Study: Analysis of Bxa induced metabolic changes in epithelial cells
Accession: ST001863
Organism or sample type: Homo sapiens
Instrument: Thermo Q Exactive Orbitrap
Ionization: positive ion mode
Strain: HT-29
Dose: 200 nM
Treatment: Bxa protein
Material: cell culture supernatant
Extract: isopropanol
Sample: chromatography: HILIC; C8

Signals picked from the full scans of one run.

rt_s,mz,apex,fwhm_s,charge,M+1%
156,215.125,2.2e4,12,-,-
156,194.147,2.1e4,11,-,-
157,223.027,4.7e4,13,-,-
157,144.048,3.3e4,9,-,-
157,309.227,3.1e4,11,-,-
157,210.170,2.3e4,11,-,-
157,355.077,1.9e4,6,-,-
158,200.092,5.4e4,17,1,10
158,218.102,2.4e4,12,-,-
160,142.123,2.2e4,10,-,-
160,202.107,9.2e4,3,-,-
161,220.111,3.5e4,4,-,-
161,202.086,5.6e4,9,-,-
162,127.050,2.9e4,22,-,-
163,196.170,1.9e5,3,-,-
163,259.189,7.1e4,9,1,15
164,220.111,4.6e4,4,-,-
165,289.073,2.2e4,7,-,-
165,203.081,9.9e4,6,1,11
166,220.124,4.9e4,8,-,-
166,245.118,7.2e4,19,-,-
166,364.197,2.9e4,17,-,-
166,150.058,1.9e4,20,-,-
167,196.170,1.8e5,1,-,-
167,202.107,1.7e5,8,-,-
167,325.122,1.1e5,16,-,-
167,421.113,2.2e4,19,-,-
167,192.052,6.4e4,6,-,-
168,309.127,3.6e4,28,-,-
168,339.101,1.9e4,12,-,-
168,363.194,1.8e5,14,-,-
168,422.110,4.9e4,21,-,-
168,362.197,3.6e4,16,-,-
168,228.104,3.4e4,20,-,-
168,320.140,3.3e4,15,-,-
169,484.191,1.6e5,29,1,27
169,307.111,5.6e4,18,-,-
169,237.170,2.9e4,18,1,16
169,222.124,2.7e4,18,-,-
170,220.112,6.7e4,8,-,-
171,323.096,2.8e4,16,-,-
171,165.112,4.5e4,15,-,-
171,220.124,7.3e4,11,-,-
172,203.111,2.1e4,14,-,-
172,242.100,1.1e5,11,1,9
172,90.055,7.8e4,13,-,-
172,221.115,3.8e4,15,-,-
173,447.215,7.5e4,6,-,-
173,184.097,8.7e4,13,1,10
173,324.092,1.2e5,18,-,-
173,551.189,2.1e4,9,1,20
174,247.118,2.9e4,20,-,-
175,340.118,2.2e4,13,-,-
176,220.112,6.2e4,3,-,-
177,220.112,3.5e4,5,-,-
177,196.170,1.9e5,5,-,-
178,318.141,3.2e4,4,-,-
182,512.416,5.6e4,22,1,29
182,203.081,1.0e5,4,-,-
183,179.041,1.6e5,47,-,-
183,146.081,1.2e5,3,-,-
184,321.091,1.9e4,6,-,-
185,146.081,1.5e5,2,-,-
187,266.104,3.0e4,17,-,-
187,114.091,6.1e4,2,-,-
187,420.551,1.9e4,18,-,-
188,163.133,8.3e4,5,-,-
188,128.071,3.9e4,20,-,-
188,146.081,1.6e5,2,-,-
188,179.041,1.7e5,8,-,-
189,548.504,3.7e4,58,-,-
189,223.154,2.0e4,22,-,-
190,172.097,2.9e4,15,-,-
190,88.064,1.9e4,35,-,-
191,146.081,1.6e5,3,1,8
191,203.081,1.2e5,15,-,-
193,163.133,7.4e4,1,-,-
193,146.081,1.7e5,7,-,-
195,179.041,1.6e5,4,-,-
195,160.076,9.7e4,12,-,-
195,124.087,8.9e4,4,-,-
198,124.087,1.2e5,4,-,-
199,124.039,4.5e4,11,-,-
200,147.931,3.5e4,19,-,-
200,149.931,3.6e4,15,-,-
200,188.958,2.3e4,13,-,-
200,159.051,1.0e5,22,-,-
200,116.045,2.7e4,21,-,-
201,203.081,1.1e5,22,-,-
202,190.957,2.2e4,18,-,-
202,179.041,1.8e5,12,-,-
202,184.986,2.4e4,49,-,-
203,211.071,3.5e4,17,-,-
203,392.052,1.9e4,28,-,-
203,176.078,3.7e4,23,-,-
203,335.106,3.1e4,23,1,25
203,195.088,2.4e4,68,-,-
205,307.136,1.3e5,8,1,8
205,412.106,5.2e4,5,-,-
205,411.110,4.1e4,5,-,-
205,408.165,3.0e4,4,-,-
205,120.044,2.2e4,36,-,-
205,312.073,1.9e4,18,-,-
205,407.169,1.9e4,5,-,-
205,412.129,1.9e4,13,-,-
206,196.170,1.9e5,12,-,-
206,414.122,7.7e4,16,-,-
206,413.125,6.0e4,16,-,-
206,209.153,2.6e4,17,-,-
207,153.041,9.4e4,6,-,-
207,252.081,2.8e4,18,-,-
208,310.148,8.3e4,14,-,-
208,293.121,2.8e4,12,-,-
208,514.155,1.9e4,8,-,-
208,410.181,1.8e4,6,-,-
208,309.151,4.2e4,13,-,-
208,513.159,2.0e4,7,-,-
209,179.041,1.8e5,1,-,-
209,115.050,2.9e4,13,-,-
209,124.059,1.1e5,1,-,-
209,247.093,4.0e4,15,-,-
209,137.046,1.5e5,15,-,-
210,211.189,1.4e5,15,1,10
210,250.988,1.2e5,84,-,-
210,153.041,1.0e5,4,-,-
212,123.052,4.1e4,2,-,-
214,80.049,4.4e4,15,-,-
214,210.114,7.9e4,13,1,6
214,208.099,6.8e4,19,-,-
215,209.118,2.2e4,12,-,-
215,207.102,1.9e4,14,-,-
215,285.083,5.1e4,22,-,-
216,153.041,1.2e5,12,-,-
216,196.170,1.7e5,2,-,-
217,192.052,7.8e4,8,-,-
217,125.059,2.3e4,13,-,-
218,314.088,2.0e5,20,1,4
218,313.092,1.0e5,20,-,-
218,193.088,6.8e4,11,1,7
219,196.170,1.6e5,2,-,-
221,151.096,9.0e4,3,-,-
222,196.170,1.8e5,3,-,-
222,203.081,9.3e4,4,-,-
223,151.096,1.0e5,2,1,7
224,192.052,8.1e4,26,-,-
224,402.104,2.2e4,14,-,-
226,151.096,1.1e5,9,-,-
227,687.216,1.3e5,7,1,37
229,196.170,1.7e5,3,-,-
229,669.205,2.5e4,6,1,41
229,173.078,1.9e4,14,-,-
229,313.105,3.5e4,20,-,-
230,196.170,1.9e5,7,-,-
230,203.081,1.1e5,5,-,-
232,203.081,9.4e4,2,-,-
232,496.421,4.4e4,45,-,-
232,296.115,7.7e4,27,-,-
232,656.070,2.9e4,44,-,-
233,482.406,1.1e5,83,1,30
233,181.038,8.6e4,55,-,-
233,603.067,4.6e4,41,-,-
233,146.060,2.3e4,11,-,-
236,414.301,4.1e4,12,-,-
237,432.311,6.0e4,13,1,33
239,369.112,3.9e4,20,1,22
239,392.052,3.2e4,40,-,-
239,295.119,2.3e4,26,-,-
240,544.175,5.3e4,19,-,-
240,611.055,2.0e4,39,-,-
240,471.557,3.0e4,38,-,-
240,530.176,2.4e4,24,-,-
240,545.207,2.2e4,33,-,-
240,450.322,5.7e4,13,-,-
242,660.064,5.0e4,41,-,-
242,209.056,6.7e4,6,-,-
242,158.081,4.8e4,14,-,-
243,527.435,3.5e4,34,-,-
243,658.067,5.0e4,42,-,-
243,88.064,3.2e4,41,-,-
243,393.051,1.7e5,45,-,-
243,721.056,8.6e4,107,-,-
243,389.057,7.2e4,43,-,-
244,442.060,6.8e4,56,-,-
244,419.553,4.6e4,44,-,-
244,418.554,4.3e4,44,-,-
244,394.049,1.9e4,37,-,-
244,707.076,1.4e5,107,-,-
244,605.064,8.4e4,42,-,-
244,607.061,7.8e4,43,-,-
244,664.058,2.2e4,37,-,-
245,301.075,2.6e4,28,-,-
246,196.170,1.8e5,8,-,-
246,160.043,9.2e4,1,-,-
246,395.048,9.2e4,43,-,-
246,163.133,8.4e4,64,-,-
246,155.045,2.2e4,15,-,-
246,609.058,4.5e4,41,-,-
246,380.049,2.2e4,17,-,-
247,526.432,1.2e5,39,-,-
247,512.416,6.4e4,40,-,-
